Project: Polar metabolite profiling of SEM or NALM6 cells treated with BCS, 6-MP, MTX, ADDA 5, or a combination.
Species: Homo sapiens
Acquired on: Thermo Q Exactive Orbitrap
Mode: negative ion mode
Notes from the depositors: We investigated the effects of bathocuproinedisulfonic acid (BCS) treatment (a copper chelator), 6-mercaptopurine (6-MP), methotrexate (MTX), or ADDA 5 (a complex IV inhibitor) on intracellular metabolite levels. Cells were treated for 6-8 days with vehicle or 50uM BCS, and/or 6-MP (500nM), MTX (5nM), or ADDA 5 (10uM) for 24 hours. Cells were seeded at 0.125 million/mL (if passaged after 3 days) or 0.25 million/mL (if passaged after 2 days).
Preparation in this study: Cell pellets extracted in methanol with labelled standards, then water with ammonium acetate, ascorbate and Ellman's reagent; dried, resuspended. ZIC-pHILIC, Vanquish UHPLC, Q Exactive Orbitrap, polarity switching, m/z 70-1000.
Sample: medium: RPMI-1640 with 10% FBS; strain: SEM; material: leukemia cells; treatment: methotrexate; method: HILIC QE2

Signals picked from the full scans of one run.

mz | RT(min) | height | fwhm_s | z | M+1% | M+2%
109.042 | 0.11 | 2.1e6 | 9 | 1 | 6 | -
83.025 | 0.11 | 1.8e6 | 9 | 1 | 3 | -
132.058 | 0.11 | 1.1e6 | 9 | 1 | 8 | 4
91.030 | 0.11 | 1.1e6 | 9 | 1 | 5 | -
148.053 | 0.11 | 8.8e5 | 9 | - | - | -
120.058 | 0.11 | 8.4e5 | 9 | - | - | -
136.053 | 0.11 | 8.1e5 | 9 | 1 | 6 | -
130.042 | 0.11 | 7.1e5 | 9 | - | - | -
163.064 | 0.11 | 6.7e5 | 9 | - | - | -
145.053 | 0.11 | 6.4e5 | 9 | - | - | -
92.025 | 0.11 | 5.6e5 | 9 | - | - | -
133.053 | 0.11 | 5.4e5 | 9 | - | - | -
123.058 | 0.11 | 5.2e5 | 9 | - | - | -
121.042 | 0.11 | 4.7e5 | 9 | - | - | -
171.069 | 0.11 | 4.5e5 | 9 | - | - | -
150.069 | 0.11 | 4.3e5 | 9 | - | - | -
157.053 | 0.11 | 4.2e5 | 9 | - | - | -
110.037 | 0.11 | 4.0e5 | 9 | - | - | -
175.064 | 0.11 | 3.8e5 | 9 | - | - | -
95.025 | 0.11 | 3.7e5 | 9 | - | - | -
82.041 | 0.11 | 3.7e5 | 9 | - | - | -
159.069 | 0.11 | 3.6e5 | 9 | - | - | -
162.069 | 0.11 | 3.4e5 | 9 | - | - | -
147.069 | 0.11 | 3.4e5 | 9 | - | - | -
82.030 | 0.11 | 3.3e5 | 9 | - | - | -
107.026 | 0.11 | 3.2e5 | 9 | - | - | -
105.047 | 0.11 | 3.2e5 | 9 | - | - | -
133.042 | 0.11 | 3.0e5 | 9 | - | - | -
189.079 | 0.11 | 2.8e5 | 9 | - | - | -
160.053 | 0.11 | 2.8e5 | 9 | - | - | -
97.041 | 0.11 | 2.7e5 | 9 | - | - | -
187.064 | 0.11 | 2.6e5 | 9 | - | - | -
144.058 | 0.11 | 2.6e5 | 9 | - | - | -
149.048 | 0.11 | 2.5e5 | 9 | - | - | -
111.058 | 0.11 | 2.4e5 | 9 | - | - | -
172.064 | 0.11 | 2.1e5 | 9 | - | - | -
186.079 | 0.11 | 2.0e5 | 9 | - | - | -
146.074 | 0.11 | 2.0e5 | 9 | - | - | -
173.048 | 0.11 | 1.9e5 | 9 | - | - | -
124.053 | 0.13 | 8.1e5 | 9 | - | - | -
134.037 | 0.13 | 7.6e5 | 9 | - | - | -
122.037 | 0.13 | 7.3e5 | 9 | - | - | -
121.053 | 0.13 | 6.8e5 | 9 | - | - | -
118.043 | 0.13 | 5.3e5 | 9 | - | - | -
111.021 | 0.13 | 4.4e5 | 9 | - | - | -
119.027 | 0.13 | 3.8e5 | 9 | - | - | -
125.037 | 0.13 | 3.8e5 | 9 | - | - | -
177.079 | 0.13 | 2.9e5 | 9 | - | - | -
152.048 | 0.13 | 2.7e5 | 9 | - | - | -
113.037 | 0.13 | 2.6e5 | 9 | - | - | -
161.048 | 0.13 | 2.6e5 | 9 | - | - | -
164.048 | 0.13 | 2.5e5 | 9 | - | - | -
138.069 | 0.13 | 2.2e5 | 9 | - | - | -
150.032 | 0.13 | 2.2e5 | 9 | - | - | -
151.053 | 0.13 | 2.1e5 | 9 | - | - | -
139.053 | 0.13 | 2.0e5 | 9 | - | - | -
108.021 | 0.13 | 2.0e5 | 9 | - | - | -
138.032 | 0.13 | 2.0e5 | 9 | - | - | -
166.063 | 0.13 | 2.0e5 | 9 | - | - | -
202.074 | 0.13 | 1.8e5 | 9 | - | - | -
80.965 | 0.48 | 1.4e6 | 11 | - | - | -
134.896 | 0.56 | 2.6e5 | 56 | - | - | -
80.965 | 0.83 | 1.7e6 | 27 | - | - | -
80.965 | 1.31 | 1.6e6 | 11 | - | - | -
107.037 | 1.69 | 1.9e6 | 28 | 1 | 5 | -
125.037 | 1.69 | 7.4e5 | 6 | - | - | -
152.048 | 1.69 | 5.2e5 | 6 | - | - | -
164.048 | 1.69 | 5.2e5 | 6 | - | - | -
161.048 | 1.69 | 5.1e5 | 6 | - | - | -
123.022 | 1.69 | 4.9e5 | 6 | - | - | -
166.063 | 1.69 | 4.8e5 | 6 | - | - | -
150.032 | 1.69 | 4.7e5 | 6 | - | - | -
146.037 | 1.69 | 4.4e5 | 6 | - | - | -
138.032 | 1.69 | 4.3e5 | 6 | - | - | -
179.059 | 1.69 | 4.0e5 | 6 | - | - | -
178.063 | 1.69 | 3.8e5 | 6 | - | - | -
140.048 | 1.69 | 3.8e5 | 6 | - | - | -
191.059 | 1.69 | 3.6e5 | 6 | - | - | -
202.074 | 1.69 | 3.5e5 | 6 | - | - | -
173.048 | 1.69 | 3.3e5 | 6 | - | - | -
126.032 | 1.69 | 3.2e5 | 6 | - | - | -
162.032 | 1.69 | 3.0e5 | 6 | - | - | -
176.048 | 1.69 | 3.0e5 | 6 | - | - | -
177.043 | 1.69 | 3.0e5 | 6 | - | - | -
151.064 | 1.69 | 2.7e5 | 6 | - | - | -
205.074 | 1.69 | 2.7e5 | 6 | - | - | -
154.064 | 1.69 | 2.6e5 | 6 | - | - | -
216.090 | 1.69 | 2.5e5 | 6 | - | - | -
180.043 | 1.69 | 2.4e5 | 6 | - | - | -
141.032 | 1.69 | 2.3e5 | 6 | - | - | -
194.058 | 1.69 | 2.2e5 | 6 | - | - | -
137.048 | 1.69 | 2.2e5 | 6 | - | - | -
218.069 | 1.69 | 2.1e5 | 6 | - | - | -
155.048 | 1.69 | 2.1e5 | 6 | - | - | -
203.059 | 1.69 | 2.1e5 | 6 | - | - | -
94.005 | 1.69 | 2.1e5 | 6 | - | - | -
163.053 | 1.69 | 2.1e5 | 6 | - | - | -
165.032 | 1.69 | 2.1e5 | 6 | - | - | -
168.043 | 1.69 | 2.0e5 | 6 | - | - | -
98.036 | 1.69 | 1.9e5 | 6 | - | - | -
217.074 | 1.69 | 1.9e5 | 6 | - | - | -
230.069 | 1.69 | 1.9e5 | 3 | - | - | -
158.048 | 1.69 | 1.9e5 | 6 | - | - | -
100.004 | 1.69 | 1.8e5 | 6 | - | - | -
112.053 | 1.69 | 1.8e5 | 6 | - | - | -
149.085 | 1.69 | 1.8e5 | 6 | - | - | -
189.043 | 1.69 | 1.8e5 | 6 | - | - | -
221.069 | 1.69 | 1.8e5 | 3 | - | - | -
228.090 | 1.69 | 1.8e5 | 3 | - | - | -
176.059 | 1.69 | 1.7e5 | 6 | - | - | -
180.079 | 1.69 | 1.7e5 | 6 | - | - | -
188.059 | 1.69 | 1.7e5 | 6 | - | - | -
883.539 | 1.76 | 5.8e5 | 7 | 1 | 50 | -
747.521 | 1.76 | 4.4e5 | 7 | - | - | -
760.518 | 1.76 | 3.7e5 | 6 | - | - | -
836.550 | 1.76 | 3.3e5 | 7 | 1 | 59 | -
834.533 | 1.76 | 2.6e5 | 7 | - | - | -
838.566 | 1.76 | 2.6e5 | 9 | - | - | -
654.305 | 1.78 | 2.2e6 | 6 | 1 | 30 | -
788.549 | 1.79 | 2.0e6 | 7 | 1 | 47 | 14
484.306 | 1.79 | 1.2e6 | 6 | 1 | 22 | -
134.037 | 1.79 | 1.1e6 | 7 | - | - | -
766.544 | 1.79 | 1.1e6 | 6 | 1 | 45 | -
121.053 | 1.79 | 1.0e6 | 7 | - | - | -
820.575 | 1.79 | 8.5e5 | 10 | 1 | 54 | -
312.291 | 1.79 | 6.6e5 | 5 | 1 | 24 | -
750.549 | 1.79 | 5.7e5 | 6 | 1 | 47 | -
175.064 | 1.79 | 5.5e5 | 7 | - | - | -
284.260 | 1.79 | 4.9e5 | 5 | - | - | -
846.593 | 1.79 | 4.7e5 | 6 | 1 | 49 | -
764.529 | 1.79 | 4.4e5 | 6 | 1 | 47 | -
870.592 | 1.79 | 4.4e5 | 6 | 1 | 55 | -
722.516 | 1.79 | 4.2e5 | 6 | - | - | -
868.576 | 1.79 | 3.8e5 | 10 | 1 | 48 | -
748.530 | 1.79 | 3.8e5 | 7 | - | - | -
178.063 | 1.79 | 3.8e5 | 6 | - | - | -
149.048 | 1.79 | 3.8e5 | 7 | - | - | -
810.533 | 1.79 | 3.8e5 | 9 | 1 | 48 | -
626.274 | 1.79 | 3.7e5 | 5 | 1 | 26 | -
166.063 | 1.79 | 3.7e5 | 6 | - | - | -
179.059 | 1.79 | 3.6e5 | 6 | - | - | -
534.302 | 1.79 | 3.5e5 | 7 | 1 | 31 | -
139.053 | 1.79 | 3.4e5 | 7 | - | - | -
177.079 | 1.79 | 3.3e5 | 7 | - | - | -
187.064 | 1.79 | 3.3e5 | 7 | - | - | -
140.048 | 1.79 | 3.2e5 | 6 | - | - | -
786.534 | 1.79 | 3.2e5 | 7 | - | - | -
282.281 | 1.79 | 3.1e5 | 6 | - | - | -
107.045 | 1.79 | 3.1e5 | 7 | - | - | -
105.047 | 1.79 | 3.0e5 | 13 | - | - | -
153.032 | 1.79 | 3.0e5 | 7 | - | - | -
842.561 | 1.79 | 2.9e5 | 10 | 1 | 56 | -
812.548 | 1.79 | 2.9e5 | 7 | - | - | -
202.074 | 1.79 | 2.8e5 | 7 | - | - | -
861.555 | 1.79 | 2.7e5 | 6 | - | - | -
393.769 | 1.79 | 2.6e5 | 6 | 2 | 35 | -
126.021 | 1.79 | 2.6e5 | 10 | - | - | -
848.607 | 1.79 | 2.5e5 | 10 | - | - | -
186.080 | 1.79 | 2.5e5 | 7 | - | - | -
146.049 | 1.79 | 2.4e5 | 15 | - | - | -
135.022 | 1.79 | 2.4e5 | 7 | - | - | -
835.537 | 1.79 | 2.3e5 | 6 | - | - | -
744.558 | 1.79 | 2.3e5 | 6 | - | - | -
198.080 | 1.79 | 2.3e5 | 6 | - | - | -
176.048 | 1.79 | 2.3e5 | 6 | - | - | -
94.030 | 1.79 | 2.2e5 | 7 | - | - | -
205.074 | 1.79 | 2.2e5 | 7 | - | - | -
193.074 | 1.79 | 2.2e5 | 7 | - | - | -
742.542 | 1.79 | 2.1e5 | 6 | - | - | -
151.064 | 1.79 | 2.1e5 | 7 | - | - | -
141.022 | 1.79 | 1.9e5 | 15 | - | - | -
793.548 | 1.79 | 1.9e5 | 4 | - | - | -
122.037 | 1.81 | 1.1e6 | 7 | - | - | -
136.053 | 1.81 | 1.1e6 | 7 | - | - | -
163.064 | 1.81 | 9.5e5 | 7 | - | - | -
98.025 | 1.81 | 9.3e5 | 9 | - | - | -
137.037 | 1.81 | 7.8e5 | 23 | - | - | -
265.148 | 1.81 | 7.8e5 | 6 | 1 | 14 | -
110.037 | 1.81 | 7.7e5 | 6 | - | - | -
95.025 | 1.81 | 7.4e5 | 6 | - | - | -
111.022 | 1.81 | 7.0e5 | 6 | - | - | -
82.041 | 1.81 | 6.5e5 | 7 | - | - | -
97.041 | 1.81 | 5.1e5 | 6 | - | - | -
152.048 | 1.81 | 4.9e5 | 6 | - | - | -
99.020 | 1.81 | 4.9e5 | 9 | - | - | -
86.025 | 1.81 | 4.8e5 | 23 | - | - | -
96.009 | 1.81 | 4.5e5 | 7 | - | - | -
113.037 | 1.81 | 4.5e5 | 7 | - | - | -
107.026 | 1.81 | 4.3e5 | 9 | - | - | -
87.009 | 1.81 | 4.1e5 | 10 | - | - | -
138.032 | 1.81 | 4.0e5 | 6 | - | - | -
108.021 | 1.81 | 3.7e5 | 7 | - | - | -
434.309 | 1.81 | 3.6e5 | 5 | 1 | 25 | -
114.021 | 1.81 | 3.4e5 | 9 | - | - | -
111.058 | 1.81 | 2.9e5 | 7 | - | - | -
127.053 | 1.81 | 2.8e5 | 6 | - | - | -
438.992 | 1.81 | 2.6e5 | 3 | - | - | -
108.058 | 1.81 | 2.5e5 | 7 | - | - | -
379.040 | 1.81 | 2.3e5 | 5 | - | - | -
410.001 | 1.81 | 2.1e5 | 3 | - | - | -
96.057 | 1.81 | 2.0e5 | 6 | - | - | -
328.286 | 1.81 | 1.9e5 | 5 | - | - | -
115.053 | 1.81 | 1.9e5 | 6 | - | - | -
124.017 | 1.81 | 1.9e5 | 6 | - | - | -
237.125 | 1.81 | 1.7e5 | 5 | - | - | -
94.005 | 1.81 | 1.7e5 | 6 | - | - | -
325.185 | 1.83 | 1.3e6 | 6 | 1 | 22 | -
311.169 | 1.83 | 8.6e5 | 6 | 1 | 20 | -
447.135 | 1.83 | 5.2e5 | 10 | - | - | -
281.249 | 1.83 | 4.1e5 | 8 | 1 | 21 | -
339.200 | 1.83 | 3.4e5 | 6 | - | - | -
297.153 | 1.83 | 3.2e5 | 10 | - | - | -
423.021 | 1.83 | 2.2e5 | 5 | - | - | -
90.010 | 1.84 | 9.9e5 | 6 | - | - | -
120.022 | 1.84 | 4.6e5 | 9 | - | - | -
93.009 | 1.84 | 3.9e5 | 7 | - | - | -
118.006 | 1.84 | 3.1e5 | 7 | - | - | -
96.970 | 1.86 | 1.9e5 | 12 | - | - | -
227.202 | 1.88 | 4.3e5 | 9 | - | - | -
763.564 | 1.88 | 3.3e5 | 6 | - | - | -
818.559 | 1.88 | 3.0e5 | 10 | - | - | -
391.024 | 1.88 | 2.8e5 | 9 | - | - | -
844.575 | 1.88 | 2.4e5 | 4 | - | - | -
278.983 | 1.88 | 1.8e5 | 9 | - | - | -
226.009 | 1.88 | 1.8e5 | 4 | - | - | -
248.080 | 1.91 | 5.2e5 | 9 | - | - | -
152.990 | 1.93 | 2.6e6 | 16 | - | - | -
347.035 | 1.93 | 2.5e6 | 4 | 1 | 15 | 5
454.969 | 1.93 | 1.8e6 | 4 | 1 | 18 | -
180.014 | 1.93 | 1.8e6 | 10 | - | - | -
275.980 | 1.93 | 1.7e6 | 3 | - | - | -
276.988 | 1.93 | 1.6e6 | 4 | 1 | 18 | -
265.029 | 1.93 | 1.5e6 | 4 | 1 | 12 | -
124.000 | 1.93 | 1.1e6 | 12 | - | - | -
260.993 | 1.93 | 1.1e6 | 4 | 1 | 13 | -
259.985 | 1.93 | 9.3e5 | 6 | - | - | -
224.003 | 1.93 | 8.0e5 | 5 | 1 | 15 | 19
168.967 | 1.93 | 6.9e5 | 10 | - | - | -
212.003 | 1.93 | 5.4e5 | 12 | - | - | -
179.018 | 1.93 | 5.2e5 | 7 | - | - | -
185.970 | 1.93 | 5.0e5 | 29 | - | - | -
279.160 | 1.93 | 4.3e5 | 7 | - | - | -
151.982 | 1.93 | 4.0e5 | 10 | - | - | -
135.988 | 1.93 | 3.6e5 | 10 | - | - | -
337.012 | 1.93 | 3.5e5 | 7 | - | - | -
290.991 | 1.93 | 2.9e5 | 4 | - | - | -
334.002 | 1.93 | 2.8e5 | 7 | - | - | -
230.995 | 1.93 | 2.6e5 | 6 | - | - | -
318.998 | 1.93 | 2.6e5 | 4 | - | - | -
94.753 | 1.93 | 2.6e5 | 12 | - | - | -
269.139 | 1.93 | 2.6e5 | 6 | - | - | -
251.096 | 1.93 | 2.4e5 | 8 | - | - | -
316.011 | 1.93 | 2.0e5 | 4 | - | - | -
239.130 | 1.93 | 2.0e5 | 9 | - | - | -
225.011 | 1.93 | 1.9e5 | 9 | - | - | -
236.106 | 1.93 | 1.9e5 | 7 | - | - | -
341.061 | 1.93 | 1.9e5 | 13 | - | - | -
277.975 | 1.93 | 1.7e5 | 6 | - | - | -
309.171 | 1.95 | 2.1e6 | 6 | 1 | 23 | -
274.003 | 1.95 | 2.0e6 | 4 | 1 | 10 | 4
374.246 | 1.95 | 1.5e6 | 4 | 1 | 22 | -
408.981 | 1.95 | 6.8e5 | 6 | 1 | 12 | 53
420.034 | 1.95 | 4.8e5 | 4 | - | - | -
394.007 | 1.95 | 4.1e5 | 4 | - | - | -
305.019 | 1.95 | 4.1e5 | 7 | - | - | -
277.181 | 1.95 | 3.8e5 | 8 | 1 | 23 | -
382.998 | 1.95 | 3.1e5 | 6 | - | - | -
393.023 | 1.95 | 3.0e5 | 11 | - | - | -
363.979 | 1.95 | 2.9e5 | 7 | - | - | -
560.056 | 1.95 | 2.7e5 | 7 | 1 | 37 | -
576.052 | 1.95 | 2.5e5 | 4 | - | - | -
229.987 | 1.95 | 2.5e5 | 4 | - | - | -
503.974 | 1.95 | 2.2e5 | 12 | - | - | -
599.067 | 1.95 | 2.0e5 | 7 | - | - | -
394.966 | 1.96 | 2.2e6 | 5 | 1 | 16 | 7
210.042 | 1.96 | 1.5e6 | 6 | - | - | -
258.008 | 1.96 | 1.4e6 | 4 | 1 | 10 | -
119.027 | 1.96 | 5.9e5 | 6 | - | - | -
198.991 | 1.96 | 4.9e5 | 40 | - | - | -
189.079 | 1.96 | 4.3e5 | 9 | - | - | -
122.992 | 1.96 | 4.1e5 | 13 | - | - | -
160.053 | 1.96 | 3.7e5 | 7 | - | - | -
245.972 | 1.96 | 3.6e5 | 4 | - | - | -
138.987 | 1.96 | 3.5e5 | 7 | - | - | -
138.003 | 1.96 | 3.4e5 | 16 | - | - | -
146.074 | 1.96 | 3.4e5 | 6 | - | - | -
168.985 | 1.96 | 2.9e5 | 20 | - | - | -
174.068 | 1.96 | 2.3e5 | 7 | - | - | -
201.079 | 1.96 | 2.2e5 | 7 | - | - | -
193.074 | 1.96 | 2.2e5 | 10 | - | - | -
190.075 | 1.96 | 1.9e5 | 9 | - | - | -
219.176 | 1.96 | 1.9e5 | 29 | - | - | -
110.046 | 1.96 | 1.9e5 | 10 | - | - | -
148.053 | 1.98 | 1.3e6 | 10 | - | - | -
124.053 | 1.98 | 1.0e6 | 10 | - | - | -
125.037 | 1.98 | 8.4e5 | 9 | - | - | -
171.140 | 1.98 | 6.8e5 | 13 | - | - | -
456.974 | 1.98 | 6.4e5 | 12 | - | - | -
150.069 | 1.98 | 5.8e5 | 9 | - | - | -
199.171 | 1.98 | 5.0e5 | 15 | - | - | -
96.009 | 1.98 | 4.8e5 | 38 | - | - | -
159.069 | 1.98 | 4.5e5 | 24 | - | - | -
108.021 | 1.98 | 4.1e5 | 10 | - | - | -
164.048 | 1.98 | 4.0e5 | 10 | - | - | -
349.978 | 1.98 | 4.0e5 | 12 | - | - | -
140.048 | 1.98 | 3.7e5 | 7 | - | - | -
138.069 | 1.98 | 3.7e5 | 12 | - | - | -
110.993 | 1.98 | 2.7e5 | 16 | - | - | -
350.985 | 1.98 | 2.5e5 | 7 | - | - | -
138.032 | 1.98 | 2.5e5 | 10 | - | - | -
181.993 | 1.98 | 2.4e5 | 9 | - | - | -
126.021 | 1.98 | 2.3e5 | 10 | - | - | -
185.156 | 1.98 | 2.2e5 | 15 | - | - | -
134.074 | 1.98 | 2.2e5 | 9 | - | - | -
332.975 | 1.98 | 2.2e5 | 13 | - | - | -
126.032 | 1.98 | 2.2e5 | 7 | - | - | -
98.036 | 1.98 | 1.9e5 | 9 | - | - | -
155.048 | 1.98 | 1.9e5 | 12 | - | - | -
249.150 | 1.98 | 1.9e5 | 6 | - | - | -
233.155 | 1.98 | 1.9e5 | 14 | - | - | -
205.161 | 1.98 | 1.8e5 | 28 | - | - | -
81.046 | 2.01 | 8.1e5 | 53 | - | - | -
85.004 | 2.01 | 6.7e5 | 22 | - | - | -
82.030 | 2.01 | 4.5e5 | 13 | - | - | -
94.981 | 2.03 | 1.8e6 | 55 | - | - | -
265.029 | 2.03 | 1.2e6 | 3 | - | - | -
224.003 | 2.03 | 4.1e5 | 3 | - | - | -
135.031 | 2.03 | 3.6e5 | 38 | - | - | -
88.004 | 2.03 | 3.0e5 | 22 | - | - | -
458.970 | 2.03 | 3.0e5 | 11 | - | - | -
639.901 | 2.03 | 1.7e5 | 9 | - | - | -
157.125 | 2.05 | 2.5e6 | 10 | - | - | -
93.035 | 2.05 | 2.0e5 | 9 | - | - | -
165.021 | 2.05 | 1.8e5 | 9 | - | - | -
498.290 | 2.07 | 2.9e5 | 10 | - | - | -
584.358 | 2.07 | 2.0e5 | 10 | 1 | 32 | -
333.092 | 2.10 | 1.9e6 | 9 | 1 | 13 | -
242.053 | 2.10 | 1.3e6 | 10 | 1 | 11 | 4
289.102 | 2.10 | 1.1e6 | 10 | 1 | 14 | -
165.042 | 2.10 | 3.0e5 | 22 | - | - | -
868.576 | 2.10 | 2.2e5 | 25 | - | - | -
221.083 | 2.10 | 2.1e5 | 7 | - | - | -
229.959 | 2.10 | 1.8e5 | 18 | - | - | -
212.013 | 2.13 | 5.5e5 | 10 | - | - | -
849.004 | 2.13 | 3.7e5 | 7 | 1 | 41 | -
214.010 | 2.13 | 1.9e5 | 7 | - | - | -
272.050 | 2.15 | 6.5e5 | 13 | 1 | 14 | -
316.040 | 2.15 | 3.8e5 | 10 | 1 | 16 | -
151.011 | 2.18 | 4.0e5 | 18 | - | - | -
73.017 | 2.18 | 2.8e5 | 12 | - | - | -
123.016 | 2.18 | 2.6e5 | 16 | - | - | -
770.059 | 2.18 | 2.1e5 | 6 | - | - | -
448.307 | 2.18 | 2.0e5 | 13 | 1 | 23 | -
378.023 | 2.20 | 2.4e5 | 9 | - | - | -
302.061 | 2.20 | 2.2e6 | 10 | 1 | 14 | 4
272.063 | 2.20 | 9.0e5 | 9 | 1 | 15 | 5
257.981 | 2.20 | 6.8e5 | 4 | 1 | 11 | -
457.054 | 2.20 | 4.8e5 | 10 | 1 | 24 | -
197.997 | 2.20 | 4.7e5 | 12 | - | - | -
254.052 | 2.20 | 4.2e5 | 7 | 1 | 7 | 6
154.007 | 2.20 | 2.7e5 | 4 | - | - | -
284.050 | 2.20 | 2.4e5 | 8 | 1 | 10 | -
214.075 | 2.20 | 1.9e5 | 7 | - | - | -
346.051 | 2.22 | 1.8e6 | 12 | 1 | 18 | 4
393.981 | 2.22 | 1.8e5 | 10 | 1 | 14 | -
143.109 | 2.23 | 1.7e6 | 13 | 1 | 8 | -
132.058 | 2.23 | 1.5e6 | 15 | 1 | 8 | -
120.058 | 2.23 | 1.1e6 | 15 | - | - | -
131.038 | 2.23 | 1.1e6 | 16 | - | - | -
130.042 | 2.23 | 1.0e6 | 16 | - | - | -
145.053 | 2.23 | 8.6e5 | 16 | - | - | -
92.025 | 2.23 | 8.5e5 | 16 | - | - | -
118.043 | 2.23 | 7.6e5 | 15 | - | - | -
133.053 | 2.23 | 6.9e5 | 15 | - | - | -
157.053 | 2.23 | 6.5e5 | 15 | - | - | -
123.058 | 2.23 | 6.5e5 | 16 | - | - | -
171.069 | 2.23 | 6.3e5 | 15 | - | - | -
116.027 | 2.23 | 5.2e5 | 16 | - | - | -
162.069 | 2.23 | 4.7e5 | 7 | - | - | -
147.069 | 2.23 | 4.6e5 | 16 | - | - | -
159.069 | 2.23 | 4.3e5 | 15 | - | - | -
177.079 | 2.23 | 3.4e5 | 15 | - | - | -
144.058 | 2.23 | 3.2e5 | 15 | - | - | -
160.053 | 2.23 | 2.9e5 | 16 | - | - | -
186.080 | 2.23 | 2.8e5 | 15 | - | - | -
146.074 | 2.23 | 2.8e5 | 15 | - | - | -
172.064 | 2.23 | 2.6e5 | 13 | - | - | -
198.079 | 2.23 | 2.5e5 | 13 | - | - | -
93.009 | 2.23 | 2.4e5 | 27 | - | - | -
174.068 | 2.23 | 2.2e5 | 15 | - | - | -
201.079 | 2.23 | 2.1e5 | 15 | - | - | -
216.090 | 2.23 | 2.1e5 | 13 | - | - | -
173.084 | 2.23 | 2.0e5 | 15 | - | - | -
213.079 | 2.23 | 1.9e5 | 13 | - | - | -
183.069 | 2.23 | 1.9e5 | 13 | - | - | -
156.058 | 2.23 | 1.8e5 | 13 | - | - | -
117.022 | 2.23 | 1.8e5 | 9 | - | - | -
134.074 | 2.23 | 1.8e5 | 16 | - | - | -
119.063 | 2.23 | 1.8e5 | 12 | - | - | -
268.073 | 2.25 | 9.8e5 | 10 | 1 | 16 | -
